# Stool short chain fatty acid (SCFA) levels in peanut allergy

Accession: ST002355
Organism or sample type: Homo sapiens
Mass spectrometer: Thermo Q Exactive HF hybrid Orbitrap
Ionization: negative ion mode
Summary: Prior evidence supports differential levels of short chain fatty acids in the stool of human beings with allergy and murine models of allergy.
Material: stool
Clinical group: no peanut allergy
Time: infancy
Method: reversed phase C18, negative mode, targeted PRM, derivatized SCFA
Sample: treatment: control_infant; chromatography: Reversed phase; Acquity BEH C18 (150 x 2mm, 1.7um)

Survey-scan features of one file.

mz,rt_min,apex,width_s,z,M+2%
218.9340,9.23,5.4e3,6,-,-
487.2373,9.24,1.6e4,2,-,-
152.0343,9.24,1.1e4,5,-,-
327.1803,9.24,9.8e3,47,-,-
391.8971,9.24,7.5e3,60,-,-
339.1098,9.24,2.3e4,2,-,-
160.9346,9.24,1.2e4,21,-,-
322.8932,9.24,5.5e3,6,-,-
275.0750,9.25,1.3e4,3,-,-
244.9853,9.25,8.3e3,3,-,-
269.0852,9.26,1.3e4,3,-,-
379.9221,9.26,8.9e3,13,-,-
370.0465,9.26,8.0e3,1,-,-
469.9131,9.26,7.8e3,23,-,-
427.8585,9.26,9.4e3,61,-,-
448.0418,9.26,2.4e4,4,-,-
348.0892,9.26,1.2e4,2,-,-
415.0734,9.27,2.5e4,3,-,-
185.9154,9.27,2.2e4,17,-,-
417.1169,9.27,2.0e4,2,-,-
312.1359,9.27,1.5e4,9,-,-
156.8943,9.27,1.3e4,2,-,-
284.1313,9.28,2.6e4,4,-,-
359.1410,9.28,2.6e4,4,-,-
327.0848,9.28,2.3e4,5,-,-
231.1810,9.28,2.0e4,4,-,-
325.0867,9.28,2.0e4,5,-,-
358.1474,9.28,2.0e4,4,-,-
443.8656,9.28,2.0e4,4,-,-
339.0530,9.28,1.6e4,5,-,-
388.0879,9.28,1.6e4,4,-,-
375.1186,9.28,1.3e4,4,-,-
311.9344,9.29,2.4e4,6,-,-
354.0784,9.29,2.0e4,4,-,-
220.9124,9.29,2.0e4,3,-,-
209.0849,9.29,1.7e4,2,-,-
218.9820,9.29,1.7e4,8,-,-
456.0756,9.29,1.7e4,2,-,-
174.9135,9.29,1.4e4,7,-,-
227.9665,9.30,1.5e4,5,-,-
232.7637,9.30,1.5e4,7,-,-
395.9087,9.30,1.5e4,31,-,-
218.9700,9.30,1.2e4,7,-,-
345.0519,9.30,1.7e4,4,-,-
420.8414,9.30,1.6e4,16,-,-
362.0905,9.30,1.4e4,4,-,-
241.1356,9.31,2.6e4,3,-,-
343.8673,9.31,1.9e4,7,-,-
174.9962,9.31,1.4e4,18,-,-
278.1183,9.31,1.8e4,2,-,-
180.8989,9.31,1.3e4,3,-,-
289.1537,9.32,1.9e4,2,-,-
291.8838,9.32,1.2e4,12,-,-
208.0723,9.32,1.2e4,14,-,-
244.0883,9.32,2.5e4,2,-,-
197.9396,9.32,1.5e4,14,-,-
319.0684,9.32,1.2e4,2,-,-
343.1222,9.33,2.4e4,22,-,-
241.8919,9.33,1.9e4,13,-,-
181.9167,9.33,1.0e4,13,-,-
160.9144,9.33,1.0e4,2,-,-
361.8724,9.33,2.4e4,13,-,-
307.8905,9.33,1.1e4,12,-,-
461.1596,9.33,8.5e3,2,-,-
200.9858,9.33,7.5e3,12,-,-
339.1272,9.34,1.3e4,2,-,-
288.9366,9.34,1.2e4,13,-,-
230.7660,9.34,1.0e4,2,-,-
369.9058,9.34,8.3e3,11,-,-
248.0309,9.34,7.5e3,1,-,-
297.1167,9.34,6.8e3,5,-,-
299.1489,9.34,1.3e4,13,-,-
196.9213,9.34,1.2e4,11,-,-
297.9008,9.34,1.1e4,13,-,-
325.9012,9.34,8.6e3,11,-,-
163.9405,9.34,7.3e3,4,-,-
411.8938,9.34,6.6e3,9,-,-
182.9879,9.34,6.1e3,5,-,-
379.0898,9.35,2.2e4,3,-,-
176.8165,9.35,1.5e4,13,-,-
237.1010,9.35,1.2e4,3,-,-
209.8333,9.35,1.1e4,10,-,-
174.0013,9.35,7.0e3,11,-,-
322.9044,9.35,5.9e3,11,-,-
200.9190,9.35,5.5e3,11,-,-
255.0332,9.35,5.0e3,5,-,-
325.1116,9.35,1.8e4,5,-,-
282.1095,9.35,1.1e4,3,-,-
181.9464,9.35,9.2e3,12,-,-
282.9498,9.35,6.8e3,11,-,-
323.9005,9.35,6.1e3,10,-,-
239.1287,9.35,5.5e3,4,-,-
433.8369,9.35,5.0e3,1,-,-
304.0916,9.36,8.7e3,3,-,-
223.9018,9.36,7.3e3,11,-,-
369.1379,9.36,7.1e3,10,-,-
201.1490,9.36,6.7e3,4,-,-
165.0548,9.36,5.6e3,9,-,-
383.1115,9.36,7.2e3,3,-,-
322.8932,9.36,5.0e3,1,-,-
